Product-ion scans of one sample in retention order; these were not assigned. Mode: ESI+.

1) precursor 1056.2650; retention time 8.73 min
1056.273	100,
371.101	15,
355.070	11,
445.118	11,
429.088	7,
341.019	3,
519.136	2,
281.049	2,
503.108	2,
297.080	1,
223.062	1,
415.037	1,
299.060	1,
266.997	1,
1052.867	1,
669.162	1

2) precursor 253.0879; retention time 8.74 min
195.036	100,
116.968	65,
59.063	42,
253.088	10,
134.978	5,
114.953	3,
152.989	2

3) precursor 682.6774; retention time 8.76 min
682.678	100,
619.620	94,
637.630	42,
264.268	15,
665.456	13,
59.063	12,
601.604	12,
647.588	11,
265.271	9,
553.335	6,
465.398	5,
618.620	5,
496.255	4,
250.249	3,
386.340	3,
636.635	3,
575.514	3,
553.355	2

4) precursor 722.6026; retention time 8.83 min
369.350	100,
722.609	29,
705.496	21,
687.577	7,
607.564	5,
705.591	5,
579.352	4,
147.115	4,
370.359	4,
337.228	3,
669.571	3,
59.064	3,
175.151	3,
687.484	3,
233.223	3,
301.213	2,
705.563	2,
135.117	2,
273.259	2

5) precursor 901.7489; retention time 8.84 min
901.752	100,
842.611	27,
59.062	3,
866.710	3,
718.625	3,
841.593	2,
883.693	2,
884.712	2,
696.649	2,
718.597	2,
707.368	1,
195.038	1

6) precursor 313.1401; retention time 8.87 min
91.054	100,
149.023	67,
205.083	15,
192.945	11,
118.091	10,
296.189	10,
296.249	10,
250.126	9,
296.204	7,
278.222	6,
239.076	6,
81.067	5,
65.039	3,
205.093	3,
118.082	2

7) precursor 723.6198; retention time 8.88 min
723.621	100,
706.497	35,
59.063	15,
370.356	13,
369.350	8,
580.349	4,
335.208	3,
323.229	2,
688.577	2,
706.544	2,
608.571	1,
706.613	1,
663.506	1,
663.531	1,
355.167	1,
257.225	1

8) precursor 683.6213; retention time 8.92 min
578.527	100,
410.336	78,
384.319	61,
409.335	56,
383.316	48,
59.063	27,
665.660	26,
386.347	26,
438.361	20,
412.347	20,
577.522	17,
385.346	13,
666.474	12,
466.405	11,
550.516	9,
648.595	9,
381.300	7,
522.473	7,
550.496	7,
647.634	5,
368.337	5,
439.371	4

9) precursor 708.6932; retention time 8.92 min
708.695	100,
59.063	13,
411.345	7,
491.408	5,
519.440	4,
632.629	3,
547.471	3,
463.376	3,
575.506	2,
437.362	2,
409.331	1,
650.642	1,
435.345	1,
706.419	1,
521.459	1,
264.269	1,
690.678	1,
465.397	1

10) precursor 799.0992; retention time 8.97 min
411.046	100,
217.017	55,
605.074	35,
799.099	22,
587.064	4,
633.634	3,
694.607	3,
393.030	2

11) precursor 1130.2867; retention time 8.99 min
1130.291	100,
371.100	16,
445.118	11,
355.069	10,
429.087	6,
341.017	2,
519.136	2,
281.050	2,
503.108	2,
297.080	1,
266.997	1,
415.036	1

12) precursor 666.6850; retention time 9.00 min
666.677	100,
648.650	13,
264.268	8,
59.063	8,
265.267	7,
369.353	4,
575.511	4,
649.562	3,
590.618	2,
631.531	2,
279.281	2,
393.331	2,
649.615	2,
630.604	1,
575.080	1,
607.559	1,
370.354	1,
283.269	1,
282.277	1,
607.533	1,
265.288	1,
311.299	1

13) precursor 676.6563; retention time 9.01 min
658.647	100,
676.650	52,
264.270	24,
292.302	11,
290.283	8,
640.646	6,
640.624	4,
282.283	3,
608.623	3,
628.639	3,
280.295	3,
369.343	2,
616.171	2,
262.242	2

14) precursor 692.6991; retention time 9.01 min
692.698	100,
59.064	11,
657.594	5,
657.559	3,
634.643	3,
395.354	3,
393.334	2,
674.672	2,
675.618	2,
657.444	2,
634.655	2,
369.339	1,
674.629	1,
675.562	1

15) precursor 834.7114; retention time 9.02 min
834.713	100,
589.478	15,
537.448	12,
355.065	11,
521.451	11,
184.072	10,
561.447	10,
535.434	10,
357.065	10,
549.486	9,
575.501	7,
617.511	7,
563.473	7,
817.699	7,
623.490	6,
651.539	6,
817.674	6,
547.465	5,
356.075	5,
775.508	5,
519.451	5,
281.053	4

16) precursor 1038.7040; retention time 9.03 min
389.064	100,
371.054	59,
195.035	54,
1021.832	23,
844.683	17,
1038.692	13,
844.742	10,
310.310	7,
985.774	6,
985.729	5,
613.556	4,
978.652	4,
843.735	4,
641.596	4,
184.072	4,
837.671	3,
852.673	3,
844.635	3,
756.564	2,
311.310	2,
978.696	2,
846.710	2

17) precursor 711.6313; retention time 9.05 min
711.624	100,
59.064	50,
648.659	48,
666.677	35,
342.216	23,
341.207	22,
437.334	20,
632.608	14,
413.352	11,
324.197	11,
650.648	10,
278.283	9,
323.199	7,
552.490	6,
383.355	5,
324.205	5

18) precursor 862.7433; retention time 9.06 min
827.708	100,
862.741	64,
549.488	23,
571.472	14,
573.485	12,
599.501	10,
809.697	9,
545.455	7,
261.220	6,
547.474	3,
243.213	3,
804.681	3,
589.480	2

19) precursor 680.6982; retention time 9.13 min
369.351	100,
645.557	38,
663.451	16,
367.335	13,
680.696	5,
607.389	5,
551.326	4,
495.264	3,
277.216	3,
161.132	2,
147.117	2

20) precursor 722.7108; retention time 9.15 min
722.707	100,
59.063	14,
646.644	4,
425.361	3,
705.498	3,
369.353	2,
704.688	2,
607.563	2,
575.498	2,
463.377	2,
449.360	1,
477.392	1,
664.665	1,
561.489	1,
423.350	1,
451.377	1,
521.455	1,
589.513	1,
687.623	1,
547.474	1,
435.352	1,
264.267	1

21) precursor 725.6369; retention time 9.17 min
725.632	100,
59.062	13,
542.484	2,
542.496	1,
708.659	1,
666.476	1,
578.502	1,
723.287	1,
708.488	1,
708.515	1

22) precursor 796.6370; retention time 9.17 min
573.486	100,
184.076	67,
523.382	40,
501.391	26,
523.470	20,
495.406	20,
745.518	18,
711.546	13,
778.710	12,
537.483	12,
499.381	12,
525.397	10,
551.455	8,
779.655	8,
763.515	8,
711.566	8,
509.450	6,
509.464	6,
779.604	6,
760.582	6,
737.512	6,
786.593	5

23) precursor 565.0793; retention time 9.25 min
371.054	100,
195.035	23,
329.008	13,
565.080	10,
310.992	4,
116.967	3,
268.951	3,
353.046	2

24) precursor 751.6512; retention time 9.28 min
751.656	100,
59.063	11,
710.397	9,
519.427	4,
733.596	4,
365.147	4,
734.673	3,
383.158	3,
383.172	2,
710.366	1

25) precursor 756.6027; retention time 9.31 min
756.604	100,
696.583	36,
337.241	13,
355.250	6,
184.075	5,
714.597	3,
397.300	3,
416.309	2,
100.114	1,
640.622	1,
338.240	1,
369.358	1

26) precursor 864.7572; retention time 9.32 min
829.724	100,
864.752	98,
573.487	48,
551.503	34,
261.221	10,
811.706	9,
591.491	7,
577.513	7,
575.503	6,
549.485	6,
565.485	5,
590.489	4,
847.730	4,
313.273	3,
811.735	3,
243.210	3,
317.248	3,
550.486	3,
847.701	3,
547.469	3,
566.488	3,
564.468	3

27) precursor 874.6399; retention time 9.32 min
680.617	100,
874.647	85,
217.018	36,
195.036	6,
577.490	4,
857.717	3,
601.507	3

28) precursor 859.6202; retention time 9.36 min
195.036	100,
859.609	83,
841.607	9,
116.968	4,
600.505	3

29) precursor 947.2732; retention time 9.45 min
947.281	100,
59.063	5,
943.705	2,
664.493	2,
944.683	1,
601.514	1,
928.891	1,
884.506	1,
752.628	1,
628.522	1,
195.034	1,
690.501	1,
599.493	1

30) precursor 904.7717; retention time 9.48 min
904.766	100,
869.753	37,
631.496	10,
599.496	8,
577.517	8,
605.477	8,
591.529	7,
587.498	7,
887.730	5,
184.073	5,
845.635	4,
819.633	4,
851.736	3,
261.220	3,
710.569	2,
59.063	2,
827.701	1,
589.524	1,
887.577	1,
599.530	1,
605.523	1,
710.552	1

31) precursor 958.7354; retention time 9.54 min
647.498	100,
941.714	48,
649.519	40,
605.542	25,
821.473	21,
764.599	17,
59.063	15,
839.489	15,
881.549	13,
851.522	13,
661.469	13,
649.494	10,
637.465	10,
237.081	9,
613.485	9,
602.512	9,
923.682	8,
923.734	8,
195.035	8,
923.712	7,
923.774	7,
898.475	7

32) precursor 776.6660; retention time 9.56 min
776.669	100,
575.506	14,
479.407	11,
519.435	7,
477.389	7,
517.426	6,
481.421	6,
491.407	5,
503.414	5,
505.420	5,
601.516	4,
561.487	4,
759.646	3,
559.470	3,
758.724	3,
547.477	3,
553.509	3,
533.450	3,
522.515	2,
573.484	2,
587.493	2,
716.454	2

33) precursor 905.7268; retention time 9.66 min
905.727	100,
59.063	4,
820.663	4,
845.597	4,
184.071	3,
895.680	3,
895.733	3,
888.771	2,
870.739	2,
711.551	2,
606.492	2,
845.624	2,
870.781	2,
823.690	1,
632.538	1,
895.705	1,
618.505	1,
610.483	1,
602.509	1,
591.528	1,
649.531	1,
606.507	1

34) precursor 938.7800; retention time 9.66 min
921.741	100,
577.527	38,
601.506	31,
603.532	29,
744.621	25,
903.748	24,
626.519	21,
639.479	21,
795.654	17,
880.688	16,
599.529	14,
641.498	12,
637.470	12,
903.772	12,
599.491	12,
665.505	11,
880.707	11,
576.508	10,
577.502	8,
880.723	8,
605.532	8,
935.625	7

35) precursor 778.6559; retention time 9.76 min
481.422	100,
561.487	75,
519.439	72,
479.408	47,
743.614	44,
505.422	41,
507.441	41,
575.500	34,
533.454	28,
493.425	27,
535.470	19,
547.475	19,
589.516	19,
521.453	16,
522.524	14,
491.407	12,
603.529	12,
577.518	11,
563.502	11,
761.631	10,
491.339	9,
760.748	8

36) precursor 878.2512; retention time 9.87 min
878.252	100,
573.484	79,
571.472	78,
597.486	71,
355.069	59,
371.099	55,
445.116	37,
429.086	29,
281.048	20,
569.443	15,
623.509	12,
599.486	12,
341.019	11,
575.510	10,
503.109	8,
223.065	8,
337.276	8,
599.499	8,
243.207	7,
297.083	7,
359.029	6,
59.063	5

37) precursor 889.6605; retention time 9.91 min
889.665	100,
602.522	17,
601.518	6,
873.695	5,
578.519	3,
576.503	3,
575.507	1,
603.538	1,
604.559	1,
577.518	1,
872.743	1,
589.476	1,
573.473	1,
872.716	1,
604.530	1,
590.503	1,
600.621	1,
592.512	1,
871.814	1

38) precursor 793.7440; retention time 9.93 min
576.505	100,
496.442	97,
520.443	93,
548.474	62,
495.439	59,
519.439	49,
494.427	45,
522.458	35,
575.501	35,
493.424	26,
547.470	26,
521.454	18,
550.488	18,
578.518	16,
604.533	16,
549.484	8,
776.679	7,
577.515	5,
492.407	5,
524.473	4,
603.533	4,
263.237	4

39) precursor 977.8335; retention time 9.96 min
977.833	100,
783.575	10,
100.114	7,
783.541	4,
782.567	3,
917.663	3,
933.729	2,
101.118	2,
624.499	1,
184.074	1,
783.604	1

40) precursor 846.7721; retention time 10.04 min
549.479	100,
548.474	83,
829.715	73,
601.509	70,
547.467	49,
600.505	49,
575.493	45,
551.493	44,
550.489	44,
573.479	40,
574.490	35,
572.474	25,
546.458	22,
599.499	13,
577.506	13,
811.704	11,
603.524	10,
576.504	10,
602.518	8,
545.455	7,
571.470	7,
844.024	5

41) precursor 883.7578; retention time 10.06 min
883.756	100,
562.487	12,
865.818	11,
866.726	9,
561.487	5,
586.485	4,
624.505	4,
588.506	3,
585.484	2,
598.491	2,
623.509	2,
564.503	2,
587.504	2,
585.579	2,
612.497	1,
590.523	1,
563.498	1,
602.526	1,
589.515	1,
600.506	1,
262.251	1,
597.479	1

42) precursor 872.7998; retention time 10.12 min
855.731	100,
575.495	99,
577.508	83,
599.493	76,
576.504	74,
574.489	67,
598.489	55,
573.482	36,
601.507	32,
600.503	24,
597.484	15,
572.472	13,
837.720	12,
551.490	11,
550.486	10,
579.522	10,
578.519	9,
603.522	7,
261.220	7,
869.956	6,
262.224	5,
602.518	5

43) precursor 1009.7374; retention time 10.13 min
1009.731	100,
195.036	61,
815.680	27,
927.726	25,
815.705	15,
815.622	11,
875.726	8,
951.722	8,
825.685	5,
992.747	5,
184.077	3,
116.967	3,
965.700	2,
941.647	2,
825.723	2,
822.729	2,
820.726	2,
373.206	2,
327.228	1,
952.738	1,
875.676	1

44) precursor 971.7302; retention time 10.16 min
195.035	100,
626.519	31,
650.520	25,
625.519	20,
954.763	16,
624.502	15,
649.517	13,
672.502	9,
846.556	6,
936.673	6,
339.287	5,
623.497	5,
698.519	5,
652.525	5,
968.621	4,
116.968	4,
906.631	3,
889.721	3,
651.543	3,
911.694	3,
821.739	3,
936.745	3

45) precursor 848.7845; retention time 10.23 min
575.495	100,
551.494	99,
550.490	96,
549.481	82,
574.491	74,
577.510	72,
576.506	63,
603.526	59,
548.475	53,
602.522	43,
831.733	33,
573.487	20,
547.471	17,
601.517	11,
553.508	9,
552.506	9,
813.719	6,
579.524	5,
846.036	5,
578.523	4,
605.539	4,
263.237	3

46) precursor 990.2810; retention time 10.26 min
990.284	100,
355.069	43,
601.514	41,
371.101	36,
429.087	24,
625.515	21,
445.120	16,
623.491	15,
575.495	13,
372.107	12,
356.067	11,
603.527	10,
266.997	10,
281.051	10,
339.288	9,
430.086	9,
341.019	8,
905.742	8,
297.084	6,
649.510	6,
447.110	6,
503.108	6

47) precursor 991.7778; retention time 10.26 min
974.680	100,
355.071	99,
371.109	80,
373.095	51,
372.099	51,
357.065	48,
931.646	44,
432.094	40,
430.095	38,
974.787	37,
445.115	37,
356.069	35,
878.732	35,
223.062	29,
429.091	28,
111.093	28,
343.017	24,
341.028	24,
281.056	22,
446.113	22,
447.114	21,
877.735	20

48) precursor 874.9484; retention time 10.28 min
577.508	100,
576.504	95,
601.509	90,
857.747	82,
600.505	77,
575.497	69,
574.491	35,
579.525	26,
603.524	25,
599.502	25,
578.521	25,
602.521	21,
573.486	11,
839.737	10,
871.958	6,
263.236	5,
264.241	4,
261.222	3,
262.225	3,
313.274	2,
856.741	2,
314.278	2

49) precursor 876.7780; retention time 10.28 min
876.781	100,
578.514	18,
577.508	17,
602.513	13,
579.518	11,
576.503	11,
859.753	11,
601.509	11,
603.518	10,
575.498	5,
600.505	4,
580.524	2,
581.530	2,
604.526	2,
574.492	2,
605.537	2,
599.503	1,
841.741	1,
858.742	1,
264.241	1,
263.235	1,
874.783	1

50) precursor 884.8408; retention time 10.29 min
866.828	100,
563.502	71,
867.742	27,
587.501	20,
586.592	16,
599.501	16,
611.503	15,
589.518	14,
585.487	13,
264.270	11,
625.519	10,
597.485	10,
575.507	8,
287.236	5,
561.487	5,
565.517	4,
537.488	4,
236.239	3,
601.518	3,
313.275	3,
269.227	3,
203.181	3

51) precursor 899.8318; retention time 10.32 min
882.760	100,
602.520	99,
600.505	94,
601.517	77,
599.502	71,
604.536	49,
603.535	29,
626.522	27,
576.506	21,
864.752	16,
575.503	12,
625.518	11,
896.892	9,
598.491	9,
263.237	6,
339.290	6,
628.538	5,
261.222	5,
578.522	5,
597.487	4,
337.275	4,
265.253	3

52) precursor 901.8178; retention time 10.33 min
602.516	100,
603.525	87,
601.509	77,
604.529	76,
884.768	74,
600.504	39,
605.538	21,
606.543	15,
599.501	13,
628.528	9,
627.525	9,
577.506	8,
866.756	7,
597.861	6,
578.511	6,
576.505	6,
59.063	6,
626.521	4,
596.856	4,
613.890	3,
263.235	3,
883.762	3

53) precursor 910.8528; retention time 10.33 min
892.843	100,
589.516	94,
893.753	39,
611.499	24,
623.501	21,
613.518	20,
612.604	20,
625.517	15,
591.531	15,
563.498	14,
630.615	13,
577.515	13,
637.517	12,
262.252	9,
287.236	8,
264.268	7,
651.531	6,
601.515	6,
828.709	6,
269.226	5,
339.290	5,
587.502	4

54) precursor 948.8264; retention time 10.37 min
603.533	100,
649.518	37,
931.771	27,
601.517	23,
627.533	17,
651.533	13,
647.501	10,
625.517	9,
339.289	5,
311.237	5,
675.532	4,
945.754	3,
293.226	3,
575.498	2,
313.255	2

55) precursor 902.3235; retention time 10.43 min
602.521	100,
604.536	46,
601.517	44,
603.529	31,
884.774	11,
902.320	9,
597.860	6,
605.542	6,
613.891	3,
885.778	3,
579.528	3

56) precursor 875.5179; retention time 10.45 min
601.517	100,
575.501	96,
577.516	87,
602.520	82,
576.504	78,
578.519	71,
858.761	22,
604.536	12,
603.534	10,
263.236	5,
857.756	5,
840.751	4,
265.252	3,
872.972	3,
313.273	3,
339.289	2,
239.237	2

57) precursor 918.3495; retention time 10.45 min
613.889	100,
918.348	65,
612.885	30,
614.897	29,
611.907	4,
915.400	3,
615.896	2

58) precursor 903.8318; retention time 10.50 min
604.531	100,
603.526	98,
605.541	61,
602.520	59,
606.544	48,
886.783	37,
601.513	23,
629.541	6,
600.504	6,
630.544	5,
868.770	4,
579.525	4,
578.518	4,
577.513	3,
900.906	3,
580.528	3,
628.535	2,
599.501	2

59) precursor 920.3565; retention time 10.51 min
920.356	100,
615.898	55,
614.895	46,
613.890	17,
616.901	2,
612.889	1

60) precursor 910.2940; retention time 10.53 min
910.299	100,
606.843	19,
607.853	16,
605.839	15,
608.860	14,
609.860	12,
610.875	9,
611.876	7,
563.496	4,
577.518	4,
612.885	3,
537.477	2,
565.510	1,
613.896	1,
563.531	1,
537.498	1,
606.906	1,
549.472	1

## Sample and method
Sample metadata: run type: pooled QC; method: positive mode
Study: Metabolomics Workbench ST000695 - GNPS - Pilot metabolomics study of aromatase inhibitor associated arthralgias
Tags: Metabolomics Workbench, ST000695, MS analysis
